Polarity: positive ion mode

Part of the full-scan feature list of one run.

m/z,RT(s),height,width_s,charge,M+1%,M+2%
453.791,1075,3.8e1,5,-,-,-
163.994,1075,2.9e1,4,-,-,-
137.968,1075,2.0e1,4,-,-,-
139.967,1076,4.7e1,4,-,-,-
299.901,1076,3.4e1,5,-,-,-
127.969,1076,2.2e1,9,-,-,-
301.890,1076,2.0e1,4,-,-,-
109.021,1076,1.6e1,15,-,-,-
151.986,1076,1.1e1,3,-,-,-
126.965,1076,3.6e1,9,-,-,-
408.788,1076,3.3e1,10,-,-,-
137.990,1076,2.3e1,8,-,-,-
176.973,1076,1.6e1,10,-,-,-
223.995,1077,2.0e1,5,-,-,-
648.608,1077,1.0e1,6,-,-,-
350.867,1077,3.2e1,3,-,-,-
125.965,1077,2.0e1,4,-,-,-
145.982,1077,1.9e1,6,-,-,-
153.002,1078,1.8e1,7,-,-,-
180.994,1078,1.4e1,3,-,-,-
231.907,1078,1.3e1,4,-,-,-
148.473,1078,9.8e0,3,-,-,-
110.520,1078,2.9e1,13,-,-,-
309.843,1078,2.8e1,7,-,-,-
146.976,1078,2.4e1,10,-,-,-
103.963,1078,1.1e1,2,-,-,-
236.947,1079,3.5e1,6,-,-,-
201.001,1079,1.9e1,6,-,-,-
405.790,1079,1.8e1,7,-,-,-
303.880,1080,3.7e1,4,-,-,-
410.773,1080,2.3e1,10,-,-,-
134.476,1080,1.8e1,6,-,-,-
420.779,1080,1.4e1,3,-,-,-
210.923,1080,4.3e1,6,-,-,-
117.938,1080,2.6e1,2,-,-,-
125.472,1080,2.1e1,7,-,-,-
607.658,1080,2.0e1,6,-,-,-
235.947,1080,1.7e1,10,-,-,-
426.848,1080,1.6e1,4,-,-,-
332.873,1080,1.5e1,6,-,-,-
335.872,1080,1.5e1,2,-,-,-
111.519,1080,1.4e1,4,-,-,-
673.609,1080,9.1e0,4,-,-,-
293.847,1081,4.2e1,5,-,-,-
275.892,1081,3.8e1,7,-,-,-
386.832,1081,3.5e1,8,-,-,-
539.707,1081,1.7e1,4,-,-,-
503.752,1081,1.6e1,4,-,-,-
271.899,1081,1.1e1,6,-,-,-
130.010,1081,9.2e0,5,-,-,-
185.965,1081,4.2e1,5,2,29,-
144.986,1081,3.0e1,5,-,-,-
572.673,1081,1.3e1,4,-,-,-
414.748,1082,5.0e1,6,-,-,-
210.928,1082,4.5e1,8,1,25,-
149.957,1082,2.7e1,4,-,-,-
259.897,1082,1.9e1,4,-,-,-
453.780,1082,1.8e1,5,-,-,-
531.748,1082,1.6e1,8,-,-,-
455.770,1082,2.7e1,5,-,-,-
126.967,1082,2.2e1,5,-,-,-
276.888,1082,1.6e1,6,-,-,-
262.855,1082,1.5e1,10,-,-,-
232.956,1082,1.4e1,8,-,-,-
172.956,1082,1.4e1,4,-,-,-
241.391,1082,1.2e1,4,-,-,-
203.404,1082,1.0e1,4,-,-,-
310.848,1083,4.6e1,10,-,-,-
185.962,1083,4.3e1,13,-,-,-
223.913,1083,2.8e1,9,-,-,-
133.972,1083,2.1e1,11,-,-,-
191.930,1083,1.5e1,7,-,-,-
103.956,1083,1.3e1,7,-,-,-
136.461,1083,1.1e1,10,-,-,-
724.579,1083,1.1e1,5,-,-,-
547.753,1083,1.0e1,5,-,-,-
112.960,1083,4.6e1,24,-,-,-
309.851,1083,2.2e1,5,-,-,-
195.923,1083,1.8e1,11,-,-,-
322.357,1083,1.7e1,4,-,-,-
249.385,1084,1.7e1,5,1,29,-
345.822,1084,1.8e1,2,-,-,-
185.920,1085,2.3e1,13,-,-,-
131.972,1085,2.2e1,5,-,-,-
125.963,1085,1.1e1,5,-,-,-
125.470,1085,1.8e1,7,-,-,-
139.997,1085,1.7e1,6,-,-,-
127.458,1085,1.5e1,15,-,-,-
607.651,1085,1.5e1,3,-,-,-
144.936,1085,1.5e1,8,-,-,-
458.769,1086,1.3e1,5,-,-,-
112.016,1086,2.4e1,6,-,-,-
100.511,1086,1.6e1,10,-,-,-
187.966,1086,1.1e1,7,-,-,-
117.943,1087,2.5e1,3,-,-,-
294.844,1087,1.5e1,3,-,-,-
318.803,1087,1.6e1,4,-,-,-
453.773,1087,1.5e1,4,-,-,-
117.964,1087,1.5e1,7,-,-,-
579.656,1087,1.1e1,3,-,-,-
171.996,1088,3.2e1,7,-,-,-
306.873,1088,1.5e1,3,-,-,-
414.744,1088,5.0e1,5,-,-,-
410.775,1089,3.1e1,11,-,-,-
131.932,1089,9.8e0,4,-,-,-
126.964,1089,1.7e1,2,-,-,-
247.866,1089,1.3e1,3,-,-,-
232.953,1089,1.0e1,3,-,-,-
304.903,1090,1.8e1,5,-,-,-
144.940,1090,1.4e1,5,-,-,-
166.446,1090,1.3e1,5,-,-,-
334.876,1090,3.9e1,6,-,-,-
363.791,1090,3.0e1,9,-,-,-
480.711,1091,1.0e1,5,-,-,-
263.868,1091,2.6e1,5,-,-,-
230.894,1092,1.5e1,6,-,-,-
414.749,1092,3.9e1,7,1,44,-
140.959,1092,2.3e1,10,-,-,-
144.936,1092,1.6e1,9,-,-,-
455.766,1092,1.3e1,5,-,-,-
311.847,1092,1.2e1,4,-,-,-
291.860,1093,1.7e1,6,-,-,-
153.948,1093,1.6e1,7,-,-,-
223.913,1093,1.6e1,4,-,-,-
100.508,1093,1.8e1,12,-,-,-
131.973,1093,1.7e1,7,-,-,-
259.888,1094,3.3e1,7,-,-,-
241.885,1094,2.6e1,3,-,-,-
169.981,1094,1.4e1,6,-,-,-
145.936,1094,4.2e1,4,-,-,-
117.958,1094,1.9e1,6,-,-,-
218.871,1094,1.2e1,3,-,-,-
310.854,1095,3.2e1,8,-,-,-
414.743,1096,3.7e1,11,-,-,-
275.890,1096,2.2e1,6,-,-,-
244.872,1096,1.7e1,4,-,-,-
304.891,1096,1.5e1,7,-,-,-
369.746,1096,1.2e1,4,-,-,-
408.790,1096,3.1e1,3,-,-,-
334.871,1096,3.0e1,5,-,-,-
247.867,1096,1.4e1,6,-,-,-
234.951,1097,3.1e1,4,-,-,-
169.976,1097,1.2e1,4,-,-,-
195.914,1097,1.1e1,5,-,-,-
139.024,1097,1.1e1,3,-,-,-
256.890,1097,2.0e1,5,-,-,-
453.795,1097,1.9e1,6,-,-,-
293.850,1098,3.2e1,8,-,-,-
165.448,1098,1.8e1,6,-,-,-
111.022,1098,2.4e1,8,-,-,-
163.944,1098,1.2e1,4,-,-,-
263.868,1099,3.7e1,9,-,-,-
244.873,1099,1.8e1,4,-,-,-
153.944,1099,1.1e1,5,-,-,-
135.949,1099,1.7e1,7,-,-,-
408.782,1100,2.8e1,8,-,-,-
140.957,1100,1.5e1,5,-,-,-
156.969,1101,1.5e1,4,-,-,-
398.758,1101,1.3e1,7,-,-,-
193.923,1101,4.6e1,10,-,-,-
112.955,1103,2.0e1,3,-,-,-
363.792,1103,1.7e1,7,-,-,-
310.849,1104,2.3e1,9,-,-,-
171.998,1105,9.1e0,3,-,-,-
241.887,1105,2.2e1,5,-,-,-
183.988,1105,1.1e1,4,-,-,-
117.937,1106,3.0e1,18,-,-,-
107.953,1106,1.3e1,3,-,-,-
186.959,1107,4.3e1,11,1,17,-
118.945,1107,4.8e1,4,-,-,-
117.935,1108,3.1e1,3,-,-,-
139.018,1108,1.1e1,2,-,-,-
135.946,1109,2.6e1,5,-,-,-
235.872,1109,1.6e1,4,-,-,-
156.967,1109,1.2e1,4,-,-,-
143.961,1110,4.8e1,64,-,-,-
210.925,1110,1.1e1,4,-,-,-
145.935,1110,4.3e1,9,-,-,-
414.743,1110,2.2e1,7,-,-,-
111.026,1111,1.4e1,9,-,-,-
262.859,1111,1.1e1,2,-,-,-
241.885,1112,2.5e1,15,-,-,-
339.851,1112,1.0e1,2,-,-,-
234.945,1113,1.9e1,4,-,-,-
154.970,1113,1.6e1,4,-,-,-
163.943,1113,1.4e1,11,-,-,-
107.954,1114,2.1e1,8,-,-,-
139.969,1114,3.9e1,5,-,-,-
415.746,1114,1.1e1,6,-,-,-
116.954,1115,1.0e1,4,-,-,-
276.895,1115,1.0e1,8,-,-,-
193.923,1116,3.0e1,11,-,-,-
146.944,1116,2.9e1,3,-,-,-
111.973,1117,2.0e1,4,-,-,-
112.959,1117,1.6e1,6,-,-,-
310.849,1117,1.4e1,4,-,-,-
139.966,1118,3.5e1,9,-,-,-
263.866,1118,2.5e1,3,-,-,-
258.891,1119,4.5e1,5,-,-,-
246.867,1119,2.9e1,9,-,-,-
